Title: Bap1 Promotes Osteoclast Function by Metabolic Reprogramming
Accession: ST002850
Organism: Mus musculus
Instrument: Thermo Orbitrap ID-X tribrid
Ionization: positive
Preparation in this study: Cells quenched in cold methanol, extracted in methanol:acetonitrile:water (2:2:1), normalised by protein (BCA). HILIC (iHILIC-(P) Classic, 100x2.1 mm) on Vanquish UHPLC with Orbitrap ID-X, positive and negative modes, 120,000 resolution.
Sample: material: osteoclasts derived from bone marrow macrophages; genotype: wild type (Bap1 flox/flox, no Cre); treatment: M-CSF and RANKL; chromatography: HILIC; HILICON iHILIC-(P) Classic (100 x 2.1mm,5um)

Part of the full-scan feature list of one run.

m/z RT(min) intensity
318.829 12.07 1.9e4
398.770 12.07 1.5e4
334.803 12.07 1.4e4
316.786 12.07 8.0e3
276.863 12.07 6.9e3
614.759 12.07 6.6e3
666.690 12.07 5.5e3
750.673 12.07 4.6e3
360.814 12.07 4.6e3
314.819 12.07 4.2e3
283.175 12.07 3.9e3
336.801 12.07 3.6e3
274.865 12.10 4.5e4
290.839 12.10 1.1e4
238.907 12.10 4.6e3
173.082 12.10 4.4e3
176.971 12.13 1.2e5
188.070 12.13 7.4e3
252.883 12.17 2.6e4
250.051 12.17 8.6e3
350.777 12.17 5.1e3
218.186 12.17 3.9e3
146.165 12.20 3.7e4
160.899 12.20 2.9e4
111.080 12.20 4.8e3
254.881 12.20 4.2e3
121.076 12.20 3.9e3
123.055 12.23 1.5e5
114.066 12.26 6.0e4
129.139 12.26 6.8e3
214.927 12.26 5.9e3
106.053 12.26 4.4e3
421.173 12.26 3.6e3
124.084 12.26 3.2e3
101.035 12.26 3.2e3
112.112 12.30 6.8e3
93.040 12.30 5.8e3
141.113 12.33 9.2e3
190.107 12.33 3.8e3
99.044 12.33 3.3e3
161.107 12.33 3.0e3
604.385 12.36 5.0e3
160.181 12.36 3.8e3
123.055 12.39 1.7e5
194.085 12.39 1.0e4
450.829 12.39 6.4e3
472.811 12.39 5.5e3
228.159 12.39 4.1e3
516.775 12.39 4.0e3
227.201 12.39 3.7e3
199.152 12.39 3.2e3
146.980 12.43 1.7e5
412.873 12.43 9.4e3
165.113 12.43 5.8e3
494.793 12.43 5.1e3
230.140 12.43 4.7e3
160.087 12.43 4.5e3
211.144 12.43 3.6e3
386.837 12.43 3.4e3
89.060 12.43 3.2e3
114.066 12.46 6.5e4
233.915 12.46 2.8e4
235.913 12.46 2.7e4
434.855 12.46 1.3e4
274.910 12.46 8.6e3
415.211 12.46 5.0e3
318.300 12.46 4.6e3
150.055 12.46 4.2e3
632.801 12.46 4.1e3
338.342 12.46 3.8e3
94.065 12.46 3.8e3
92.037 12.49 1.3e5
136.062 12.49 5.5e4
121.966 12.49 3.1e4
456.837 12.49 1.1e4
478.819 12.49 9.3e3
162.009 12.49 7.4e3
342.847 12.49 6.7e3
237.911 12.49 5.9e3
296.876 12.49 3.9e3
138.103 12.49 3.3e3
380.874 12.49 3.2e3
228.196 12.52 1.6e4
115.075 12.52 4.5e3
500.801 12.52 4.5e3
87.067 12.52 4.3e3
74.071 12.52 3.8e3
654.783 12.52 3.3e3
264.899 12.55 3.7e4
286.881 12.55 1.7e4
126.077 12.55 7.7e3
340.882 12.55 4.6e3
484.827 12.55 4.6e3
169.134 12.55 4.1e3
370.863 12.55 3.9e3
277.199 12.55 3.7e3
123.057 12.55 3.2e3
123.055 12.59 1.7e5
128.954 12.59 7.6e4
176.093 12.59 6.1e4
